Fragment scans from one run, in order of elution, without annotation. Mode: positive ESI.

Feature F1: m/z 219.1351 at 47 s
96.0631 218; 96.0885 46; 132.1008 622; 154.9250 284;
154.9448 192; 158.9216 258; 194.9402 311; 201.1214 304;
217.1070 999; 219.1385 298

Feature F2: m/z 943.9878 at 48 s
198.0873 130; 410.9261 271; 538.9336 147; 611.7761 141;
642.3309 185; 707.1322 228; 729.8905 163; 805.4317 299;
855.9573 136; 943.9955 999

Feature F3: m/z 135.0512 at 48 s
116.0435 282; 119.0515 384; 120.0809 359; 135.0508 999

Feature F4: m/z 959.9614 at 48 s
227.0870 291; 600.9997 256; 616.6998 244; 706.4391 309;
709.9241 202; 782.0165 196; 784.3837 226; 897.4654 244;
957.9692 184; 959.9642 999

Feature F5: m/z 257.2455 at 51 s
94.0606 376; 97.0664 352; 123.1128 344; 125.0935 320;
137.1351 384; 145.1190 328; 156.8582 320; 215.1136 328;
219.2093 999; 257.2448 559

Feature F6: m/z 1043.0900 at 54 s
122.0790 999; 267.1319 354; 333.1449 437; 630.3463 572;
678.9858 479; 753.8444 406; 784.8011 395; 795.7562 479;
813.4150 437; 921.9925 343

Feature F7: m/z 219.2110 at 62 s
123.0122 279; 176.1210 331; 177.9774 246; 197.0184 350;
217.1071 999; 217.1530 363

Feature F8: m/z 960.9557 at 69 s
204.0874 526; 582.8512 354; 588.4094 548; 669.1219 462;
689.1838 387; 691.5580 344; 831.0443 515; 872.0215 397;
945.0151 365; 960.9482 999

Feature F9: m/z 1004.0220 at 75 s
157.0826 438; 372.9949 438; 453.1508 326; 462.2586 316;
623.3896 408; 633.8981 316; 805.3235 398; 895.0929 408;
943.9843 999; 945.0058 418

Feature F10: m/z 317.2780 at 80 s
121.0818 634; 144.0827 884; 146.9493 577; 185.8994 941;
203.1189 711; 227.9993 807; 273.0359 999; 297.0976 922;
315.2043 96

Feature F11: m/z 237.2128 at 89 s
99.8807 117; 155.1453 999; 166.0884 901; 191.1129 353;
194.0018 764; 213.0867 666; 214.9268 705; 219.2091 979;
237.2143 607

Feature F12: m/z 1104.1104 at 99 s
183.0967 759; 184.1044 999; 220.1047 385; 249.0624 572;
556.0796 385; 701.9805 468; 810.2448 427; 943.9973 801;
995.9825 406; 997.5031 479

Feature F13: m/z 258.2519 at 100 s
115.0806 999; 132.0966 826; 135.1149 865; 199.1642 826;
201.1832 787; 215.2106 941; 220.2110 807; 230.2133 961;
256.2658 826; 258.2512 826

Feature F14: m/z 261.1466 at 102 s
132.1030 999; 159.0995 367; 175.1582 374; 186.0729 345;
198.1106 460; 206.9175 359; 244.1176 316; 245.1017 439;
245.1266 316; 259.1573 316

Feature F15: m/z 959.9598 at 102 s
343.9474 980; 480.4188 641; 497.9957 584; 523.9345 773;
546.9558 660; 622.7834 660; 640.9689 584; 641.5585 622;
699.0306 547; 811.2987 999

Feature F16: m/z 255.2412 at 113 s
91.0505 416; 97.1056 562; 111.0797 468; 134.0873 406;
139.1130 500; 193.2153 552; 200.1767 635; 215.2012 999;
235.8951 416; 237.2221 406

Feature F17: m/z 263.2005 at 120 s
80.0459 269; 132.1036 269; 169.9817 300; 198.1077 275;
198.1136 306; 244.1095 362; 245.0989 343; 246.1126 287;
261.1402 999; 261.1898 256

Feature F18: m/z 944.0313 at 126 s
297.3650 688; 448.0052 802; 457.9894 917; 673.8560 802;
765.2149 639; 809.2764 835; 880.5343 540; 895.8196 655;
906.4964 999; 916.8868 770

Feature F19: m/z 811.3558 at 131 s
110.0709 494; 161.0966 538; 239.1226 549; 268.1054 582;
297.1112 494; 674.6056 538; 773.7339 516; 779.4356 549;
808.9314 505; 811.3625 999

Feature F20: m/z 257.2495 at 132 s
111.0785 336; 111.1142 328; 129.0921 420; 129.1080 404;
153.1069 282; 205.1122 336; 219.2110 351; 237.2229 999;
239.1465 313; 257.2535 336

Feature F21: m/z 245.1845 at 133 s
109.1010 676; 116.0477 646; 128.9429 544; 132.1012 999;
171.1826 544; 200.1824 661; 214.0525 632; 229.2112 720;
243.1459 617; 243.2294 749

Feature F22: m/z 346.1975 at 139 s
101.0599 879; 227.1829 879; 229.1091 809; 233.1408 895;
239.1067 826; 257.1175 947; 283.1955 999; 287.1851 826;
326.6527 861; 327.2063 861

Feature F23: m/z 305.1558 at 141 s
99.0908 119; 133.0846 143; 136.0073 170; 151.0357 127;
239.0884 103; 257.0730 105; 287.1516 122; 289.1720 124;
303.2287 113; 305.1544 999

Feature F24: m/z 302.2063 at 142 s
94.0374 999; 227.9695 872; 228.1769 745; 231.0449 666;
240.0927 698; 283.1729 698; 284.1745 698; 285.1080 634;
286.1205 952; 292.1750 983

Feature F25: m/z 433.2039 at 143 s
312.2148 347; 331.1826 306; 344.1803 347; 354.2369 277;
374.1877 289; 390.4222 335; 412.8647 370; 423.7083 294;
431.2098 294; 433.2068 999

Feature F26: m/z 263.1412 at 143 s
103.0503 480; 105.0562 440; 120.0813 999; 145.0758 539;
166.0852 500; 189.8687 559; 197.0996 390; 208.0988 490;
237.0429 390; 245.0770 410

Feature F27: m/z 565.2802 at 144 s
130.0889 301; 426.2313 295; 453.1422 307; 485.2249 337;
500.7309 331; 502.8754 427; 514.5331 307; 542.3063 289;
562.3014 301; 565.2775 999

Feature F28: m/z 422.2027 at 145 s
120.0785 709; 159.0894 870; 176.0919 935; 244.1429 709;
245.1266 886; 253.1497 742; 322.7074 902; 363.3295 806;
382.1954 725; 404.4355 999

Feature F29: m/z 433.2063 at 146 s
190.0688 194; 346.9030 198; 384.6936 230; 415.7123 230;
423.7122 234; 426.7411 194; 429.8921 198; 430.4907 202;
431.2498 202; 433.2045 999

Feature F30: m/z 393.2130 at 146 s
104.0548 556; 181.0973 490; 206.9891 433; 227.1284 481;
235.1436 433; 316.1163 443; 352.0674 537; 368.2246 452;
390.6737 612; 391.1798 999

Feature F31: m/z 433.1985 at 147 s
122.0714 617; 130.0685 647; 213.1156 691; 234.1222 691;
302.1338 999; 320.1488 735; 336.1374 779; 360.8487 867;
430.2758 617; 431.2134 617

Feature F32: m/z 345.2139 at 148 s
91.0523 480; 105.0377 548; 119.9608 460; 142.0874 431;
185.0778 813; 201.1277 529; 215.1093 999; 216.1305 431;
328.2388 421; 345.2108 441

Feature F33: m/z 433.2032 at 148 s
212.1348 215; 256.1320 197; 265.1479 259; 267.1545 210;
276.2548 202; 284.1538 241; 345.3330 259; 357.9059 259;
382.8143 206; 433.2021 999

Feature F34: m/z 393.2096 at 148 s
146.0579 156; 229.1154 139; 266.0334 171; 284.9226 142;
327.6531 177; 347.1848 185; 368.6678 153; 386.1784 139;
391.1864 148; 393.2111 999

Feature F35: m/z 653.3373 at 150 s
390.1704 350; 521.9093 372; 591.2511 408; 601.7165 379;
612.4904 365; 614.7089 387; 646.8021 387; 649.4876 387;
651.6501 438; 653.3326 999

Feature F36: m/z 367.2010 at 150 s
233.1612 946; 237.1040 442; 239.0941 477; 245.1921 398;
261.1541 513; 303.1762 371; 315.2111 407; 346.1398 433;
365.1270 513; 365.1784 999

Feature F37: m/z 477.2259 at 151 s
145.0614 188; 196.0643 155; 276.1722 184; 415.1891 165;
432.4257 162; 462.4899 158; 467.4843 175; 475.1333 181;
475.2548 217; 477.2286 999

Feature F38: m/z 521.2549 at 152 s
159.0897 177; 303.1523 177; 401.9702 212; 411.1681 174;
412.7678 184; 504.4171 193; 506.5739 174; 518.2469 177;
519.6322 196; 521.2552 999

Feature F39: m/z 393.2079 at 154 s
125.1005 169; 180.1027 159; 181.1459 195; 189.0742 172;
230.0776 212; 263.1361 228; 330.6684 222; 358.8632 165;
391.6856 165; 393.2079 999

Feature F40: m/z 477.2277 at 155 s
138.9145 79; 177.1156 76; 200.1485 79; 205.0522 77;
245.1392 89; 354.7801 77; 360.2179 77; 403.9955 96;
465.9332 71; 477.2289 999

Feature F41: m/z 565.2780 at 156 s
120.0830 144; 144.0778 118; 227.9871 115; 240.0923 115;
387.1530 125; 435.7512 125; 529.2234 156; 532.2772 130;
543.0438 142; 565.2824 999

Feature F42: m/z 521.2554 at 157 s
137.9802 82; 228.0353 82; 259.0743 93; 279.1771 84;
290.9037 91; 364.2105 102; 397.1364 86; 462.3060 104;
489.4698 86; 521.2565 999

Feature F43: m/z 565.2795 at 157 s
195.9083 121; 204.0845 111; 287.0400 103; 341.2180 121;
409.2492 105; 485.5819 98; 498.4760 121; 518.9901 124;
563.7707 101; 565.2851 999

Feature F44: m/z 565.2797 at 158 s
333.1269 83; 394.0843 97; 428.7255 89; 469.4630 80;
487.2794 80; 503.7957 106; 513.2523 80; 556.8312 92;
563.6998 90; 565.2821 999

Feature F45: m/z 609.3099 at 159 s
209.9232 99; 307.1539 101; 332.9889 101; 387.4784 99;
433.1919 101; 501.2482 99; 541.9547 125; 599.9314 105;
607.3445 138; 609.3072 999

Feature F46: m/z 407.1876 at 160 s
160.0928 246; 166.0872 392; 238.9927 267; 262.1781 277;
279.0988 251; 310.1399 246; 318.1794 241; 363.4398 251;
404.7040 549; 407.1925 999

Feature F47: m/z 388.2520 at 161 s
165.0284 455; 199.1897 430; 265.1547 577; 281.1127 406;
322.7222 585; 367.7250 634; 371.2277 999; 372.2308 560;
373.2376 390; 388.2464 609

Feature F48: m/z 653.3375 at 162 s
182.0768 138; 265.0899 138; 361.9731 181; 410.8615 130;
552.7062 170; 593.9553 153; 642.9364 132; 649.3109 207;
649.8942 176; 653.3333 999

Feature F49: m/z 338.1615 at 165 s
87.0446 273; 151.1529 211; 223.0407 255; 273.2101 300;
301.1689 224; 303.8490 273; 305.1166 237; 319.1137 220;
325.3193 229; 338.1651 999

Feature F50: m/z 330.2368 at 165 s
115.0592 440; 132.1020 416; 160.1380 440; 163.0501 431;
168.8469 488; 171.1453 927; 185.1673 815; 199.1443 999;
202.1216 416; 247.1031 440

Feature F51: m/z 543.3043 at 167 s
283.1785 340; 395.2189 406; 441.5246 333; 470.4854 340;
477.2293 999; 495.2461 393; 496.3318 519; 511.5761 360;
541.2773 413; 543.2997 946

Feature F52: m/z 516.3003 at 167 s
203.0877 333; 347.2072 356; 477.2354 339; 499.2733 999;
500.7535 350; 511.4726 316; 513.1907 494; 513.2549 299;
514.7457 316; 516.3075 368

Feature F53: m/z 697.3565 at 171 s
253.2224 106; 273.0913 106; 304.1401 123; 355.0985 106;
490.2134 104; 598.8536 132; 599.3066 106; 627.6351 104;
676.1564 130; 697.3583 999

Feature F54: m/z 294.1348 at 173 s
93.0670 868; 96.0844 770; 167.0748 622; 211.9840 852;
224.9648 737; 230.1105 950; 247.1437 802; 279.1501 704;
292.2336 999; 294.1353 934

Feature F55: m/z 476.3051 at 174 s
221.1357 240; 239.0847 266; 265.1646 355; 318.2895 235;
388.7095 311; 415.9642 284; 430.4704 280; 444.9228 253;
459.2773 999; 476.3092 928

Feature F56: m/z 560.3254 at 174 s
331.1572 251; 428.1404 325; 487.5825 260; 506.5110 260;
523.7755 256; 543.3067 962; 544.3051 293; 557.4137 353;
558.2260 344; 560.3326 999

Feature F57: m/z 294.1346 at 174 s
175.0780 184; 201.0930 200; 201.1325 176; 205.2605 136;
224.0704 164; 254.9042 164; 262.1007 148; 283.1752 168;
285.3497 156; 294.1340 999

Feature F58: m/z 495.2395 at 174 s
142.0663 147; 189.0386 153; 243.1304 138; 247.0564 132;
277.1920 153; 335.1241 144; 390.1352 147; 437.2383 279;
493.5778 189; 495.2442 999

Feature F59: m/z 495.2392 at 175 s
175.0760 302; 224.1091 271; 265.1287 256; 379.1784 266;
423.7043 261; 437.2409 518; 439.4987 287; 440.0162 312;
488.2200 338; 495.2436 999

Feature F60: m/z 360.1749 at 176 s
141.1062 159; 201.1228 197; 202.1415 153; 203.1191 145;
204.1243 129; 229.1397 156; 349.2352 137; 357.6690 167;
358.2113 134; 360.1747 999

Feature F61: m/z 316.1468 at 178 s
134.0930 159; 143.0811 129; 177.1157 203; 219.1728 132;
236.0848 145; 268.1414 140; 271.1121 151; 299.1078 145;
301.1801 148; 316.1489 999

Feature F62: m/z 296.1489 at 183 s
144.0730 82; 155.0933 97; 186.0648 92; 229.1425 100;
230.1680 97; 250.1567 75; 256.1320 77; 257.2493 118;
262.9810 87; 296.1526 999

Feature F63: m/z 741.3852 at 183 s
227.1734 70; 376.2115 60; 416.2238 60; 583.7112 61;
589.4183 73; 605.2857 65; 606.3095 58; 647.2667 63;
738.0424 65; 741.3897 999

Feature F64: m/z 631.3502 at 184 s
177.1114 141; 265.1610 175; 271.0333 150; 349.1886 155;
569.9829 141; 587.3155 143; 611.2943 262; 628.5437 167;
629.3189 172; 631.3523 999

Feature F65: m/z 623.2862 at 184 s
209.0531 196; 311.1045 196; 349.1756 192; 565.2823 407;
567.7945 226; 587.2221 204; 612.8403 204; 615.3607 204;
620.6349 200; 623.2811 999

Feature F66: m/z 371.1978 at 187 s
186.0892 348; 186.1272 348; 225.2755 405; 253.1339 398;
319.2060 354; 338.1568 607; 338.6610 544; 339.1570 443;
346.1432 999; 349.1807 373

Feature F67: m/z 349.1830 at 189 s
129.0559 495; 177.1341 590; 187.1197 495; 230.1140 571;
261.1300 504; 287.1396 542; 295.1688 504; 335.1276 485;
347.1633 657; 349.1783 999

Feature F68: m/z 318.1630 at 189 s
110.9548 84; 123.9522 83; 124.0808 86; 128.1058 83;
133.0844 134; 134.8628 92; 146.0868 91; 275.1676 92;
316.1518 150; 318.1655 999

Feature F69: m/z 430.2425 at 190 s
130.0663 98; 140.0781 96; 216.1238 131; 263.3039 114;
322.0178 103; 360.1742 167; 404.6758 94; 427.2203 140;
428.7385 321; 430.2411 999

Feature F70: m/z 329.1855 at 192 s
122.0562 510; 133.0853 563; 144.0745 999; 155.0959 627;
164.0684 638; 186.0839 627; 188.0957 563; 210.1089 701;
251.0864 670; 327.1335 531

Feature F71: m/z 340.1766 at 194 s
117.0533 68; 120.0787 56; 133.0851 129; 134.0897 59;
177.1051 70; 304.1302 70; 338.1581 156; 338.1991 63;
338.6549 80; 340.1775 999

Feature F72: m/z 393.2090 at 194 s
144.0780 564; 177.1051 731; 219.1266 999; 230.1087 906;
240.1264 546; 252.1277 592; 305.1550 611; 346.8258 546;
347.1568 657; 349.2018 786

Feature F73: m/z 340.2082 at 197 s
124.0786 579; 128.0473 558; 133.0895 999; 146.0917 536;
155.0984 568; 175.0399 558; 183.1094 484; 199.1235 599;
268.1576 526; 338.1838 883

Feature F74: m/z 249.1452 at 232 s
101.9179 185; 104.0711 237; 135.0478 220; 136.0581 198;
210.0845 202; 225.0844 177; 229.2299 190; 247.0969 181;
247.1306 185; 249.1469 999

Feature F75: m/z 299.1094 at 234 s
95.0824 55; 109.1009 61; 115.0187 71; 123.1116 63;
193.1269 58; 238.2087 55; 250.9254 59; 257.2477 127;
297.1295 125; 299.1114 999

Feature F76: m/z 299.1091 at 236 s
117.0855 62; 152.9370 65; 189.8439 62; 239.2418 81;
254.1039 63; 257.2444 232; 271.1118 80; 279.1537 63;
297.1934 63; 299.1110 999

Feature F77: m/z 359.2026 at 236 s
189.1097 75; 275.1445 96; 276.1192 87; 278.1105 93;
283.1550 77; 304.1438 70; 309.7648 70; 341.1847 84;
357.2135 73; 359.2035 999

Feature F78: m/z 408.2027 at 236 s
111.0428 341; 123.1182 278; 138.0526 291; 160.0902 297;
217.1970 291; 311.1606 316; 345.0668 285; 405.2087 303;
406.2187 392; 408.2067 999

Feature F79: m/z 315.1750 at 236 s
205.1292 705; 209.1163 783; 232.0955 999; 240.0984 822;
270.2343 881; 277.2183 822; 293.1857 822; 303.1762 901;
307.6946 920; 312.2288 783

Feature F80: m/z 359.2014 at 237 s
138.0665 122; 149.0508 109; 163.8971 127; 218.0806 122;
226.9453 114; 273.1440 146; 343.2315 109; 352.9939 125;
357.1794 122; 359.2047 999

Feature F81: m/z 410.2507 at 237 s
129.0558 304; 226.1125 304; 264.1828 317; 268.1344 364;
286.0389 243; 286.9586 344; 289.1678 263; 325.0605 243;
408.2105 263; 410.2536 999

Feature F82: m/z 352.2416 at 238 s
141.0691 777; 147.1784 703; 195.0704 721; 239.0900 999;
284.0966 777; 299.1108 814; 313.1436 833; 328.0637 796;
349.1863 833; 350.2136 906

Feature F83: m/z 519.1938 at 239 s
123.0454 82; 164.1550 81; 192.1214 72; 231.1021 71;
307.2096 72; 469.6655 71; 502.9829 78; 512.7698 91;
516.9245 72; 519.1934 999

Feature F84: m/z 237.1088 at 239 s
147.1182 66; 162.0580 115; 165.1203 93; 195.0401 140;
199.0688 127; 203.1387 90; 215.0261 113; 221.1129 75;
235.1326 90; 237.1088 999

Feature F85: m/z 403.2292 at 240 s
119.0624 90; 121.0863 92; 143.0693 85; 221.1101 97;
233.1656 85; 247.1404 114; 285.1752 84; 355.1181 92;
369.1118 102; 403.2314 999

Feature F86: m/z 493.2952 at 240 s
212.1061 153; 259.1578 123; 335.1864 156; 393.2592 151;
407.9420 133; 432.2731 105; 467.3741 138; 473.2442 125;
475.2250 105; 493.2967 999

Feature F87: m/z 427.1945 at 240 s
111.0787 388; 131.0535 339; 299.1185 279; 299.1987 284;
397.1447 246; 402.1377 339; 408.3240 240; 425.2203 813;
425.2729 551; 427.1933 999

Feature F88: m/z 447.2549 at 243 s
103.9250 172; 115.0528 153; 130.0708 179; 200.8728 160;
203.0621 156; 240.0954 156; 251.1745 198; 291.1880 420;
344.7121 156; 447.2581 999

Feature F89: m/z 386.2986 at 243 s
135.0871 367; 147.1013 421; 160.1365 679; 161.1373 359;
199.1796 780; 227.1756 999; 321.2505 414; 341.1407 398;
384.0733 460; 384.2040 492

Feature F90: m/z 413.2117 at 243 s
153.0946 229; 184.0802 196; 217.1267 201; 254.7802 244;
283.1651 239; 376.7367 229; 392.7419 225; 411.2070 392;
411.2176 205; 413.2114 999

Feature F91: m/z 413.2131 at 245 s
110.9715 261; 123.0630 194; 205.0664 211; 299.1901 207;
311.0797 194; 380.1436 198; 400.1918 261; 406.9167 274;
411.2361 216; 413.2128 999

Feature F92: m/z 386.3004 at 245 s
103.0745 325; 155.1081 386; 160.1340 598; 199.1501 325;
199.1819 999; 227.1716 538; 251.0797 318; 278.2099 310;
350.8322 424; 366.1612 325

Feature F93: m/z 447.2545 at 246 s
124.0497 66; 141.0475 80; 141.1614 72; 177.0599 70;
186.1136 80; 192.0744 72; 311.2132 103; 407.2751 69;
438.8976 79; 447.2564 999

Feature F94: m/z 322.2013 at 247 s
153.1019 809; 195.0955 983; 252.1911 793; 280.1820 904;
283.2654 587; 285.9213 999; 304.2375 539; 307.1641 539;
307.2303 666; 320.0884 634

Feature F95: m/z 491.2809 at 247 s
130.0641 152; 203.1075 123; 213.8749 131; 251.1633 120;
308.8724 131; 308.9109 128; 343.1582 139; 395.1794 123;
488.4970 182; 491.2796 999

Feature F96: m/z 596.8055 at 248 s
110.0698 229; 177.0468 206; 248.1493 202; 337.1530 229;
353.1926 220; 379.1978 238; 510.7842 312; 568.7957 293;
593.1064 211; 596.8118 999

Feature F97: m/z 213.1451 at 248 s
95.0824 554; 99.0431 267; 107.0875 344; 119.0883 331;
144.0015 274; 154.9620 312; 175.1507 643; 191.1653 274;
211.1293 840; 213.1445 999

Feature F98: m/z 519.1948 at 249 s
161.0562 75; 173.1307 104; 289.1851 98; 462.8752 96;
480.9863 164; 498.4735 112; 500.7579 77; 501.2480 93;
516.9425 87; 519.1913 999

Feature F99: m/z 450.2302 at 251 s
112.0182 243; 126.0909 257; 156.0680 238; 236.0836 252;
261.1382 243; 358.1134 229; 393.9973 285; 413.2248 257;
433.2043 999; 434.2088 439

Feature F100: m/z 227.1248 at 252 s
113.0634 167; 126.1021 120; 137.1399 101; 177.8343 110;
185.1105 131; 200.0529 112; 211.1708 120; 223.0676 115;
225.1025 140; 227.1261 999

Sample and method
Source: Homo sapiens
MS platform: maXis
Preparation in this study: Skin swabs extracted in 50% ethanol, analysed by LC-MS/MS on a Bruker maXis qTOF.
Run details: time: day 10; material: facial skin swab
Study: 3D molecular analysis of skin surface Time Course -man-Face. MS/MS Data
